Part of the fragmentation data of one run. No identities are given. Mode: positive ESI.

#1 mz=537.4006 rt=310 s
537.3987 : 100; 409.3826 : 34; 398.0136 : 35; 376.8371 : 27; 369.4515 : 30; 290.8202 : 27; 251.1215 : 31; 199.0936 : 32; 185.1341 : 29; 176.0224 : 32

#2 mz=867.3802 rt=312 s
767.5789 : 5; 455.1674 : 19; 454.1727 : 36; 453.1661 : 100; 449.2209 : 5; 437.1935 : 6; 429.3407 : 4; 419.2391 : 4; 216.1627 : 4; 149.8063 : 5

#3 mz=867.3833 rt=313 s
456.1653 : 11; 455.1635 : 24; 454.1689 : 48; 453.1653 : 100; 437.1974 : 10; 426.0441 : 7; 422.9071 : 7; 314.3590 : 6; 242.2720 : 6; 152.0806 : 6

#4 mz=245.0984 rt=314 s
208.0068 : 50; 202.9400 : 49; 178.9659 : 41; 145.0842 : 43; 138.9625 : 39; 132.0769 : 50; 107.0869 : 42; 105.0666 : 43; 101.9484 : 38; 98.9770 : 100

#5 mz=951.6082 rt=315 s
758.6672 : 8; 689.0362 : 9; 673.0851 : 8; 545.7050 : 10; 440.1934 : 9; 439.1334 : 8; 438.1975 : 33; 437.1895 : 100; 356.9953 : 10; 230.9119 : 9

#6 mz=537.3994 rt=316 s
537.4016 : 100; 475.8657 : 25; 344.0287 : 25; 312.9177 : 26; 310.2581 : 26; 278.1953 : 25; 274.9449 : 26; 260.1241 : 30; 177.0886 : 24; 134.9865 : 26

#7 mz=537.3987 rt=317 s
361.8596 : 78; 343.1396 : 88; 332.8068 : 76; 309.9182 : 81; 273.0604 : 74; 259.9219 : 74; 254.0480 : 76; 215.0993 : 100; 209.0878 : 81; 184.9071 : 76

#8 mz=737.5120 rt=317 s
737.5021 : 100; 719.2293 : 13; 648.4319 : 11; 556.4753 : 9; 539.4283 : 11; 490.0460 : 12; 473.8014 : 11; 447.1531 : 11; 407.2841 : 11; 278.1389 : 10

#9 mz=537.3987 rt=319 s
537.3923 : 100; 534.3091 : 35; 442.3469 : 23; 413.9952 : 24; 349.9755 : 26; 318.3632 : 26; 305.8043 : 26; 239.9358 : 21; 196.1003 : 28; 101.9505 : 22

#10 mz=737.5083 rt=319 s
737.5010 : 100; 669.4036 : 6; 578.9238 : 5; 510.1992 : 5; 318.8570 : 5; 288.9163 : 4; 281.9291 : 5; 213.0840 : 5; 156.0755 : 5; 68.9343 : 5

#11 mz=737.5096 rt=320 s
705.4327 : 75; 703.8847 : 75; 667.7252 : 68; 537.4185 : 93; 434.8601 : 68; 404.8369 : 81; 360.0024 : 83; 290.0403 : 71; 240.1637 : 100; 133.9845 : 90

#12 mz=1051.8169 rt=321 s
653.9619 : 18; 540.4125 : 16; 538.5679 : 21; 538.3962 : 41; 538.2770 : 17; 537.3876 : 100; 393.6620 : 19; 311.8373 : 18; 129.0470 : 16; 107.9630 : 17

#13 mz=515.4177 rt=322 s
426.9230 : 45; 395.2111 : 40; 295.0544 : 44; 286.1549 : 49; 207.0259 : 49; 158.9101 : 41; 143.0999 : 50; 143.0142 : 100; 104.9972 : 41; 95.0844 : 39

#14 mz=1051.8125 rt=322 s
843.1265 : 26; 678.6567 : 19; 539.3965 : 28; 538.3980 : 56; 537.3922 : 100; 529.6072 : 20; 440.3931 : 20; 437.2024 : 41; 291.1562 : 20; 259.1292 : 21

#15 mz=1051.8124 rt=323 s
900.0822 : 15; 554.4056 : 18; 539.3866 : 29; 538.3951 : 47; 538.0577 : 17; 537.3900 : 100; 438.2034 : 16; 437.1666 : 17; 410.3135 : 21; 273.0204 : 18

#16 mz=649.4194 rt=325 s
604.3945 : 59; 603.3983 : 100; 595.3638 : 58; 537.4133 : 88; 433.1768 : 62; 396.0707 : 65; 372.9145 : 66; 272.1334 : 65; 267.0940 : 57; 224.0556 : 55

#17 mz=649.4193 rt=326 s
649.4158 : 100; 594.2035 : 30; 538.3740 : 29; 413.9259 : 21; 396.8672 : 22; 396.1380 : 22; 394.3139 : 20; 255.1878 : 21; 215.9873 : 22; 158.0634 : 21

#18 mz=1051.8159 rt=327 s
673.1412 : 13; 622.3733 : 11; 539.4081 : 16; 538.3998 : 64; 537.3945 : 100; 536.2884 : 13; 525.6621 : 11; 524.9003 : 12; 479.7369 : 11; 250.1826 : 12

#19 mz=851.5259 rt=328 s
807.9629 : 12; 439.2139 : 12; 438.7910 : 11; 438.1941 : 24; 437.1919 : 100; 390.8119 : 11; 364.7458 : 11; 303.1089 : 18; 254.9779 : 11; 115.0405 : 11

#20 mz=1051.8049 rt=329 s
823.8433 : 9; 539.3969 : 24; 538.3929 : 48; 537.3904 : 100; 445.0041 : 9; 416.7528 : 9; 370.1711 : 10; 367.6748 : 8; 312.9523 : 9; 277.1434 : 8

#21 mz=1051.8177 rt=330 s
929.5251 : 9; 557.0569 : 10; 539.3965 : 35; 538.3930 : 38; 537.3971 : 100; 537.2941 : 9; 376.4126 : 9; 325.1927 : 13; 323.1573 : 13; 197.1970 : 9

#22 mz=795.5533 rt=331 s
795.5475 : 100; 791.4069 : 21; 621.0486 : 21; 607.2822 : 21; 516.1548 : 20; 365.2328 : 25; 335.1342 : 23; 278.1552 : 24; 198.1288 : 27; 105.0014 : 23

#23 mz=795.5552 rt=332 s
627.9529 : 25; 627.0904 : 34; 578.9813 : 29; 537.4021 : 100; 451.0672 : 28; 440.8203 : 25; 437.1506 : 31; 323.1826 : 28; 323.1505 : 32; 267.1528 : 32

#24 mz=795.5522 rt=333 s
795.5457 : 100; 792.4654 : 15; 745.4744 : 14; 639.6069 : 15; 469.3489 : 15; 368.9814 : 15; 292.2172 : 15; 278.2215 : 13; 133.9754 : 14; 97.8663 : 17

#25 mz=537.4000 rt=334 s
537.3948 : 100; 498.9232 : 22; 411.1605 : 21; 387.1376 : 23; 369.2029 : 34; 349.9898 : 25; 346.4281 : 28; 320.9211 : 24; 249.1290 : 22; 95.0107 : 21

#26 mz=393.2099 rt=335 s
337.9125 : 24; 337.1321 : 100; 314.8177 : 27; 309.1367 : 51; 237.1074 : 29; 233.1521 : 25; 232.0995 : 25; 206.0989 : 24; 205.0884 : 24; 174.9836 : 33

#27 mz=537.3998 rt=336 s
522.2775 : 67; 397.9546 : 85; 379.0082 : 74; 369.1984 : 70; 265.1362 : 69; 259.1970 : 75; 254.8256 : 100; 231.9747 : 77; 147.0664 : 70; 84.0899 : 67

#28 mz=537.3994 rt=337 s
527.2020 : 83; 369.1463 : 81; 354.9529 : 80; 351.1360 : 77; 339.9285 : 91; 331.7220 : 100; 331.6785 : 73; 263.0470 : 72; 220.1051 : 88; 133.9663 : 73

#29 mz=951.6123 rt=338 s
803.0294 : 13; 627.8035 : 15; 539.3943 : 22; 538.3951 : 17; 537.3865 : 100; 438.3150 : 16; 438.2031 : 24; 437.1917 : 43; 378.0366 : 15; 287.1228 : 13

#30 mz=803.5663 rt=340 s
540.3750 : 6; 539.3864 : 16; 538.3930 : 57; 537.3945 : 100; 489.8261 : 5; 463.9540 : 5; 355.2045 : 5; 289.1458 : 9; 233.0950 : 7; 155.8023 : 5

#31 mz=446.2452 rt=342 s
446.2430 : 100; 375.1537 : 16; 374.1481 : 25; 362.1831 : 16; 348.7593 : 18; 237.0885 : 20; 209.0908 : 22; 208.9613 : 17; 167.0589 : 25; 96.0907 : 17

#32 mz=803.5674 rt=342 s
540.3966 : 6; 539.3976 : 10; 538.3990 : 29; 538.2781 : 9; 537.3948 : 100; 528.1533 : 5; 496.9614 : 5; 487.7357 : 5; 345.2778 : 5; 289.1552 : 13

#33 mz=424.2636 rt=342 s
195.1369 : 29; 195.0539 : 20; 189.1225 : 63; 188.1176 : 100; 171.0882 : 50; 167.1367 : 38; 151.1472 : 31; 146.0714 : 25; 145.0758 : 31; 135.0828 : 29

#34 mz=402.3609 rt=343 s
402.3577 : 10; 327.0832 : 8; 319.1124 : 8; 284.2593 : 32; 283.2624 : 100; 283.2167 : 8; 163.0161 : 8; 157.9032 : 9; 137.0591 : 8; 110.1077 : 8

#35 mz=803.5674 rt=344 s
647.7213 : 21; 608.4399 : 22; 583.0727 : 25; 540.3833 : 22; 539.3865 : 44; 538.3985 : 40; 537.3943 : 100; 289.9893 : 26; 289.1568 : 27; 233.0914 : 20

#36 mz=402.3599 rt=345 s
387.2476 : 38; 283.2587 : 100; 226.1070 : 35; 198.9702 : 38; 186.9450 : 35; 185.0205 : 46; 183.9392 : 35; 174.0897 : 40; 151.8720 : 40; 123.1101 : 34

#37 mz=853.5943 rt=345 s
841.3429 : 41; 713.8367 : 41; 537.8063 : 45; 537.3879 : 100; 516.1096 : 41; 512.7329 : 43; 445.1808 : 42; 302.1673 : 40; 217.0916 : 54; 135.0002 : 40

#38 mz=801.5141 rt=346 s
801.5062 : 69; 605.0289 : 24; 580.3184 : 20; 577.3352 : 23; 539.4052 : 32; 538.3848 : 36; 537.3896 : 100; 470.8427 : 20; 312.1753 : 19; 307.1563 : 25

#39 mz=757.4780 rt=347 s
757.4682 : 100; 693.3999 : 15; 574.1011 : 15; 538.4062 : 23; 537.4014 : 14; 524.0845 : 13; 466.7738 : 14; 408.1675 : 15; 337.1265 : 15; 250.8946 : 13

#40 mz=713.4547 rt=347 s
713.4447 : 100; 537.4045 : 16; 417.3546 : 14; 413.1244 : 14; 331.1793 : 13; 228.8627 : 15; 225.1622 : 15; 197.0321 : 16; 195.0618 : 14; 171.0645 : 16

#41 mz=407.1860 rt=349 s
307.1348 : 100; 273.1224 : 80; 216.0662 : 77; 210.1190 : 82; 151.0171 : 87; 135.0718 : 82; 133.0990 : 66; 133.0693 : 73; 119.9963 : 84; 119.9244 : 68

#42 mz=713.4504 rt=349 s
713.4437 : 100; 532.6947 : 30; 527.0502 : 27; 502.1427 : 23; 459.1594 : 23; 427.9192 : 29; 324.1561 : 25; 255.9131 : 24; 235.1654 : 23; 215.0931 : 23

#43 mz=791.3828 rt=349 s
569.0665 : 16; 538.4056 : 16; 408.1844 : 21; 407.7092 : 16; 407.1842 : 100; 386.8049 : 18; 365.7501 : 16; 222.9189 : 15; 218.8516 : 20; 125.9597 : 15

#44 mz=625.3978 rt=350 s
625.3917 : 100; 607.4393 : 7; 553.3029 : 9; 538.4205 : 7; 389.9156 : 8; 361.1818 : 7; 352.8669 : 8; 313.0301 : 7; 305.9781 : 7; 144.0767 : 8

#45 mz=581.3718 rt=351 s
581.3658 : 100; 499.0571 : 8; 331.1698 : 9; 303.1577 : 9; 302.9844 : 9; 257.1439 : 9; 214.1206 : 8; 183.0980 : 8; 170.9345 : 8; 48.9859 : 9

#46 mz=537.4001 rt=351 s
450.8644 : 63; 369.1985 : 100; 307.1319 : 82; 234.9980 : 59; 224.0797 : 69; 216.9833 : 64; 213.1073 : 61; 199.0923 : 67; 156.0789 : 62; 139.1481 : 59

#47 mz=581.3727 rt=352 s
581.3654 : 100; 402.9335 : 10; 389.1657 : 9; 379.3845 : 9; 267.0455 : 10; 244.1191 : 11; 243.1203 : 18; 221.0156 : 9; 177.0436 : 9; 142.0580 : 9

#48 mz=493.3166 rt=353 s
493.3123 : 100; 482.7461 : 10; 417.4853 : 9; 406.1641 : 8; 351.8697 : 11; 265.9408 : 8; 243.1126 : 8; 211.1217 : 9; 202.9033 : 9; 130.9518 : 8

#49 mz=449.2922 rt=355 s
441.9909 : 75; 423.1856 : 96; 367.1373 : 75; 352.1534 : 79; 282.0125 : 81; 211.1070 : 81; 171.0594 : 75; 167.0406 : 100; 161.0906 : 84; 134.1068 : 79

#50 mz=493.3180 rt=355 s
493.3170 : 100; 437.1877 : 32; 420.2019 : 25; 383.1631 : 25; 371.1525 : 28; 293.9789 : 31; 292.0846 : 26; 189.9423 : 27; 155.0675 : 29; 149.0498 : 34

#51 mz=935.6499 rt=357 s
537.3952 : 11; 422.2328 : 24; 421.2312 : 100; 420.1862 : 8; 419.1744 : 15; 321.1425 : 26; 221.0515 : 5; 146.9796 : 14; 135.0905 : 5; 80.8743 : 5

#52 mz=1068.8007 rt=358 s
881.8685 : 24; 778.7205 : 31; 554.3922 : 25; 553.3825 : 100; 507.9762 : 33; 421.2339 : 40; 405.0335 : 27; 314.1940 : 27; 313.1818 : 54; 278.8961 : 29

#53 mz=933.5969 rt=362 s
783.9379 : 20; 537.4166 : 31; 443.7664 : 21; 420.3117 : 19; 420.1785 : 30; 419.1804 : 100; 417.2528 : 20; 392.8843 : 21; 297.9334 : 18; 218.0367 : 21

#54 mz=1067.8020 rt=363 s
555.3759 : 31; 554.3857 : 31; 553.3744 : 100; 539.4006 : 23; 537.3907 : 49; 315.1736 : 28; 314.0308 : 24; 313.1804 : 56; 199.2454 : 22; 129.9945 : 24

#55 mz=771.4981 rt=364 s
724.8337 : 89; 641.7334 : 91; 617.0181 : 87; 598.3449 : 89; 564.7927 : 96; 385.1670 : 100; 239.1564 : 93; 200.0977 : 85; 170.0899 : 89; 123.9398 : 85

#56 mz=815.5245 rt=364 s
815.5149 : 100; 741.2422 : 18; 538.3960 : 30; 537.3893 : 69; 432.1421 : 19; 403.1371 : 20; 331.1819 : 17; 297.2403 : 17; 219.1317 : 21; 155.0502 : 18

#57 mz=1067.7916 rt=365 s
599.3482 : 34; 556.3751 : 51; 555.3612 : 64; 554.3924 : 49; 553.3802 : 100; 422.9196 : 39; 315.2068 : 32; 313.1834 : 59; 236.9148 : 33; 203.0110 : 36

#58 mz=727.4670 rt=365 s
727.4580 : 100; 642.3386 : 18; 641.3349 : 26; 488.5752 : 19; 479.2320 : 19; 445.9583 : 18; 429.0857 : 23; 287.1362 : 28; 216.0958 : 19; 112.0482 : 19

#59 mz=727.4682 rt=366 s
727.4588 : 100; 725.0914 : 9; 642.1020 : 8; 641.3439 : 12; 542.8314 : 7; 436.9594 : 7; 385.1790 : 9; 287.1465 : 7; 214.1197 : 9; 199.0884 : 9

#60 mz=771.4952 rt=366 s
685.3814 : 100; 518.2241 : 67; 373.8804 : 70; 372.8074 : 71; 239.1320 : 76; 213.1103 : 76; 181.1241 : 86; 148.9552 : 83; 129.0863 : 97; 115.0792 : 73

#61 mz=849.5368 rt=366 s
807.9852 : 8; 539.3945 : 21; 538.3963 : 45; 537.3911 : 100; 537.3317 : 5; 535.4694 : 6; 499.0310 : 5; 452.7260 : 5; 335.1255 : 15; 321.7067 : 5

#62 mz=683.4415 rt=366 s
683.4360 : 100; 598.3356 : 18; 597.3279 : 24; 597.2870 : 16; 536.8013 : 14; 436.8013 : 14; 409.1742 : 15; 312.9706 : 16; 257.1856 : 18; 199.0912 : 23

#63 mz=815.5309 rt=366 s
549.1423 : 8; 539.3948 : 11; 538.3969 : 33; 537.3942 : 100; 420.1657 : 9; 369.7776 : 7; 318.0260 : 7; 301.1321 : 10; 266.0513 : 7; 182.8613 : 10

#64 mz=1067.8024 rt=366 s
554.3871 : 36; 553.3811 : 100; 552.4589 : 20; 551.4305 : 20; 538.3918 : 21; 537.3965 : 25; 449.9859 : 20; 335.1457 : 17; 313.1787 : 36; 124.1216 : 19

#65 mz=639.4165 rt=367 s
486.1194 : 80; 413.7524 : 87; 375.2363 : 87; 315.1716 : 75; 313.1653 : 100; 225.1596 : 73; 201.7992 : 85; 185.1291 : 73; 180.9768 : 77; 174.0742 : 90

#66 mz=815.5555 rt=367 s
539.3958 : 17; 538.3969 : 45; 537.3939 : 100; 369.2064 : 3; 301.1401 : 4

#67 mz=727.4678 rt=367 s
641.3314 : 71; 391.1999 : 60; 381.1775 : 57; 375.1921 : 100; 215.1197 : 56; 214.1137 : 54; 184.1121 : 55; 171.0709 : 56; 169.1489 : 54; 66.0889 : 56

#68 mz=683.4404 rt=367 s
683.4343 : 100; 667.3041 : 4; 597.3116 : 6; 328.0454 : 4; 313.1782 : 4; 271.1402 : 7; 257.1248 : 5; 187.0948 : 4; 171.0647 : 6; 125.0613 : 4

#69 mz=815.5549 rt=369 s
539.3947 : 14; 538.3965 : 39; 537.3929 : 100; 301.1406 : 7

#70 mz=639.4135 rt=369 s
639.4064 : 100; 554.2994 : 7; 553.3017 : 7; 538.4161 : 3; 375.1974 : 3; 243.1249 : 5; 232.0991 : 6; 199.0940 : 6; 186.0833 : 3; 171.0605 : 5

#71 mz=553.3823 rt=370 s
551.3530 : 100; 394.1601 : 18; 387.1500 : 21; 355.2039 : 18; 354.3342 : 19; 313.1781 : 29; 253.9337 : 22; 235.0436 : 19; 234.0073 : 20; 127.0380 : 20

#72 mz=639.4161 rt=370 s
639.4069 : 100; 604.2260 : 4; 567.3026 : 7; 554.2975 : 12; 375.2093 : 8; 301.1650 : 4; 232.0961 : 6; 227.1277 : 4; 215.0963 : 4; 141.0516 : 5

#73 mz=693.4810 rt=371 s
693.4756 : 100; 635.9483 : 6; 616.3707 : 6; 534.3643 : 6; 524.1581 : 6; 491.2538 : 6; 261.1780 : 7; 156.0854 : 6; 144.0361 : 7; 135.0813 : 6

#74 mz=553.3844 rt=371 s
553.3911 : 10; 551.3539 : 100; 466.2556 : 19; 322.9751 : 8; 262.1020 : 8; 218.0753 : 8; 156.0749 : 8; 155.0676 : 8; 142.0532 : 8; 127.0400 : 9

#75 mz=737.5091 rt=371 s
661.3637 : 92; 650.4587 : 98; 621.3766 : 100; 537.3729 : 88; 448.9603 : 98; 435.9072 : 92; 421.1860 : 90; 403.1811 : 92; 187.0322 : 90; 163.0214 : 100

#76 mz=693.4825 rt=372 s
693.4749 : 100; 553.3992 : 22; 525.2901 : 22; 483.9668 : 19; 475.2319 : 20; 451.0967 : 18; 309.9917 : 22; 301.1374 : 19; 295.8898 : 19; 189.0410 : 24

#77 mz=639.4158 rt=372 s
639.4081 : 100; 599.3757 : 24; 387.2323 : 25; 376.8455 : 21; 375.2014 : 27; 253.0053 : 19; 243.1151 : 25; 188.1745 : 22; 177.1150 : 19; 144.9692 : 20

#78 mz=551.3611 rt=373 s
551.3538 : 100; 465.2475 : 8; 313.1808 : 10; 291.2249 : 6; 287.1545 : 6; 215.0861 : 10; 199.0930 : 9; 156.0756 : 7; 151.1470 : 6; 115.9755 : 6

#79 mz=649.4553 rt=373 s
649.4467 : 100; 590.7357 : 14; 570.3551 : 15; 412.2760 : 17; 302.1435 : 15; 288.8928 : 16; 272.9322 : 13; 180.9901 : 15; 140.0747 : 15; 133.0878 : 17

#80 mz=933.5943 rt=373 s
717.6182 : 13; 540.4064 : 12; 539.3953 : 28; 538.3856 : 45; 537.5347 : 14; 537.3958 : 100; 420.1855 : 25; 419.1820 : 59; 417.1993 : 13; 250.9707 : 12

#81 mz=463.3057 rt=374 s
463.3014 : 100; 377.1978 : 10; 372.2811 : 10; 362.1853 : 11; 337.1566 : 14; 277.1042 : 12; 232.9096 : 10; 216.9863 : 10; 111.0393 : 9; 100.8702 : 11

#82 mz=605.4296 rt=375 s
605.4210 : 100; 587.9188 : 9; 446.0469 : 12; 427.8007 : 9; 344.0952 : 9; 315.1906 : 34; 249.8526 : 10; 224.1453 : 14; 202.9828 : 10; 60.0571 : 10

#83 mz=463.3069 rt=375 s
463.3017 : 100; 378.2053 : 9; 377.1987 : 17; 336.1339 : 8; 215.0861 : 7; 191.0303 : 7; 188.0463 : 7; 145.0412 : 7; 133.0694 : 7; 127.0367 : 7

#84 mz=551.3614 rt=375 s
526.0831 : 77; 484.3087 : 98; 459.2072 : 100; 437.1966 : 77; 414.2263 : 87; 384.1212 : 85; 313.1809 : 79; 309.3579 : 81; 300.9269 : 92; 282.2234 : 77

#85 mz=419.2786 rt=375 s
419.2742 : 100; 377.1533 : 15; 368.0077 : 18; 307.1634 : 21; 293.1199 : 14; 203.0069 : 14; 200.1486 : 18; 184.0042 : 17; 133.0625 : 20; 109.0724 : 19

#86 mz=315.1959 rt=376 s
267.9113 : 31; 258.2239 : 30; 216.9844 : 43; 198.9663 : 37; 162.9763 : 29; 145.9655 : 26; 144.9629 : 26; 128.9818 : 24; 126.9503 : 100; 110.9470 : 28

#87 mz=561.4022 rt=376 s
561.3971 : 100; 472.1044 : 8; 427.8045 : 7; 394.2194 : 8; 393.2159 : 6; 351.8584 : 7; 285.3246 : 7; 282.1764 : 6; 157.9960 : 8; 142.9680 : 6

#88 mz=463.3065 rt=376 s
416.1443 : 97; 385.2686 : 81; 383.1619 : 76; 282.2600 : 91; 240.9852 : 75; 186.0889 : 71; 143.0870 : 100; 142.0580 : 86; 127.0366 : 76; 105.0689 : 73

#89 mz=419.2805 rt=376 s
419.2763 : 100; 361.1442 : 19; 331.2399 : 15; 324.6979 : 23; 296.1638 : 17; 202.8264 : 15; 195.1010 : 15; 149.0208 : 14; 105.0729 : 17; 46.9527 : 21

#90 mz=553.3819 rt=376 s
551.3549 : 100; 521.1685 : 29; 520.2692 : 26; 440.4985 : 24; 327.0801 : 26; 313.1790 : 23; 199.0855 : 26; 188.0680 : 23; 181.0249 : 28; 117.9580 : 23

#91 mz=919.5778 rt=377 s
789.9969 : 36; 677.9812 : 35; 677.9685 : 40; 565.9376 : 37; 538.3893 : 50; 537.3929 : 100; 454.9288 : 35; 405.1570 : 42; 328.9690 : 41; 154.9536 : 38

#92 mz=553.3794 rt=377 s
551.3483 : 100; 502.8036 : 30; 314.1828 : 31; 313.1797 : 30; 301.1339 : 31; 186.0834 : 29; 156.0706 : 30; 155.9810 : 30; 127.0444 : 29; 102.0892 : 33

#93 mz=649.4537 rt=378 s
566.5298 : 53; 537.3812 : 100; 429.1310 : 52; 359.2591 : 56; 281.1976 : 53; 280.1838 : 66; 256.7292 : 54; 255.1816 : 64; 195.1399 : 51; 171.0152 : 56

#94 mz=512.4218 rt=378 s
335.8599 : 13; 231.1026 : 16; 224.1183 : 13; 143.0165 : 100; 141.8919 : 18; 133.0340 : 16; 121.0365 : 18; 115.0214 : 34; 104.9990 : 19; 89.0030 : 14

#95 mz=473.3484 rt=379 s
473.3433 : 100; 426.3153 : 9; 413.4847 : 11; 376.4358 : 13; 329.1276 : 12; 305.1527 : 11; 276.9979 : 11; 186.9477 : 9; 134.9447 : 11; 114.9488 : 10

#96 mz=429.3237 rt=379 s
415.4013 : 71; 331.2252 : 54; 311.2999 : 100; 268.1848 : 52; 261.1328 : 65; 247.1071 : 59; 224.1004 : 58; 191.1456 : 60; 148.0818 : 52; 114.0076 : 61

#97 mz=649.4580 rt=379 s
649.4510 : 100; 604.3674 : 13; 481.2468 : 13; 388.1804 : 14; 371.1589 : 13; 234.9946 : 12; 233.0187 : 14; 202.0421 : 12; 171.0594 : 12; 153.0886 : 13

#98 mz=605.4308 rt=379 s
605.4230 : 100; 537.3895 : 21; 501.3629 : 9; 458.7589 : 8; 448.9135 : 8; 348.6881 : 8; 290.1828 : 9; 239.0116 : 8; 198.1232 : 8; 119.0824 : 7

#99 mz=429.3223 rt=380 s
429.3197 : 100; 386.1595 : 17; 312.3085 : 19; 259.1104 : 23; 241.2971 : 20; 233.0672 : 19; 233.0004 : 20; 214.9210 : 18; 202.1015 : 22; 120.9401 : 17

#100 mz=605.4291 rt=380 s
605.4232 : 100; 397.7281 : 19; 392.2141 : 16; 374.0453 : 16; 325.7924 : 15; 287.0617 : 16; 265.9632 : 15; 253.1444 : 15; 200.1004 : 20; 142.9345 : 15

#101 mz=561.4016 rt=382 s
561.3978 : 100; 559.3598 : 11; 528.2806 : 12; 509.0576 : 9; 363.0907 : 12; 321.2103 : 12; 226.0592 : 10; 173.0357 : 11; 166.0568 : 10; 158.9555 : 10

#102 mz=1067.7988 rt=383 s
666.2505 : 20; 555.3751 : 19; 554.3906 : 73; 553.3804 : 100; 537.3983 : 36; 314.1787 : 27; 313.1795 : 26; 312.1751 : 23; 287.3453 : 24; 265.0424 : 20

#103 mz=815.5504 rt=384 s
538.4000 : 47; 537.3928 : 100; 482.7459 : 12; 433.0818 : 12; 376.3086 : 13; 329.3409 : 13; 299.2407 : 14; 297.2402 : 14; 243.2335 : 14; 168.9988 : 14

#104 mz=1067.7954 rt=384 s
600.6353 : 20; 555.3805 : 41; 554.3805 : 39; 554.3079 : 18; 553.3744 : 100; 551.3737 : 20; 537.3879 : 19; 475.1798 : 24; 373.2261 : 18; 313.1813 : 45

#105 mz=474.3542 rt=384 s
472.8008 : 78; 460.7094 : 67; 372.3538 : 74; 362.8710 : 71; 341.2065 : 69; 327.0008 : 100; 167.0793 : 78; 154.9313 : 66; 149.0256 : 71; 105.0036 : 69

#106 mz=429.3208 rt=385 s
429.3169 : 100; 386.1872 : 12; 302.1744 : 11; 226.1252 : 12; 224.0618 : 13; 219.1729 : 11; 217.1240 : 14; 214.1502 : 17; 133.0670 : 12; 119.0717 : 11

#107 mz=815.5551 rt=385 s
547.8647 : 18; 539.4018 : 32; 538.3979 : 47; 537.3934 : 100; 504.9572 : 17; 352.8820 : 21; 298.2396 : 18; 233.1890 : 19; 223.8801 : 19; 185.1073 : 17

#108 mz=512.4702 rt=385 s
487.3309 : 19; 306.1349 : 19; 236.1648 : 21; 201.9122 : 19; 161.0262 : 26; 143.0150 : 100; 119.0152 : 20; 115.0222 : 72; 104.9991 : 59; 102.0916 : 22

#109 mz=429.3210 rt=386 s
429.3172 : 100; 413.1323 : 10; 392.8960 : 9; 334.8899 : 10; 307.7874 : 9; 263.0303 : 10; 254.2442 : 12; 230.1864 : 10; 228.0353 : 11; 172.1621 : 9

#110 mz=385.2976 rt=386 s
345.2362 : 79; 313.9319 : 83; 257.1021 : 79; 239.1591 : 79; 231.0569 : 79; 219.1048 : 77; 170.1026 : 85; 118.8392 : 94; 116.9289 : 100; 66.0273 : 88

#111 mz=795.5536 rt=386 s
537.3914 : 100; 536.2745 : 70; 534.3726 : 66; 514.0990 : 69; 388.8587 : 82; 366.2031 : 70; 328.1422 : 61; 253.0650 : 66; 152.0804 : 63; 147.0976 : 59

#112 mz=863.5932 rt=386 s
538.3939 : 29; 537.3938 : 100; 536.3113 : 17; 526.5111 : 22; 465.7765 : 17; 368.3582 : 18; 346.2206 : 20; 329.2248 : 19; 317.1776 : 17; 154.1022 : 20

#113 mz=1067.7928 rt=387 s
555.3867 : 27; 554.7194 : 17; 554.3859 : 30; 553.3885 : 100; 537.3807 : 27; 418.8969 : 15; 332.9405 : 18; 313.1761 : 83; 216.9184 : 16; 134.0052 : 15

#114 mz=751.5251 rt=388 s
751.5144 : 100; 749.5289 : 5; 671.0770 : 6; 539.4063 : 6; 538.3835 : 5; 406.1230 : 5; 329.2427 : 5; 245.0648 : 6; 230.9146 : 6; 131.0176 : 5

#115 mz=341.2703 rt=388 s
315.3334 : 82; 261.1903 : 79; 244.9558 : 89; 234.9954 : 84; 220.8701 : 87; 216.9754 : 84; 209.1103 : 93; 186.0234 : 74; 144.9657 : 100; 128.0546 : 70

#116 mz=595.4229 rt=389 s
538.3919 : 8; 526.2742 : 6; 498.6970 : 6; 385.1713 : 6; 310.2076 : 41; 309.2010 : 100; 305.7832 : 7; 221.1462 : 13; 217.7872 : 7; 199.8106 : 6

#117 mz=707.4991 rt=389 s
615.7676 : 36; 615.5849 : 34; 538.3973 : 39; 537.3911 : 100; 375.1934 : 36; 342.2845 : 40; 310.3596 : 34; 299.6849 : 50; 284.1825 : 39; 106.0688 : 34

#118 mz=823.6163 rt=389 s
541.4016 : 7; 539.3936 : 15; 538.3938 : 29; 537.3915 : 100; 536.9297 : 7; 536.5516 : 7; 502.7321 : 6; 493.7623 : 6; 457.1915 : 6; 409.6811 : 7

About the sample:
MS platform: maXis
Study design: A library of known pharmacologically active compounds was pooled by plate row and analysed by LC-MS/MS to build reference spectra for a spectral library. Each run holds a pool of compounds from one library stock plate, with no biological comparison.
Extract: methanol
Run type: standard
Dose: 10 µM
Project: NIH Pharmacologically Active Library
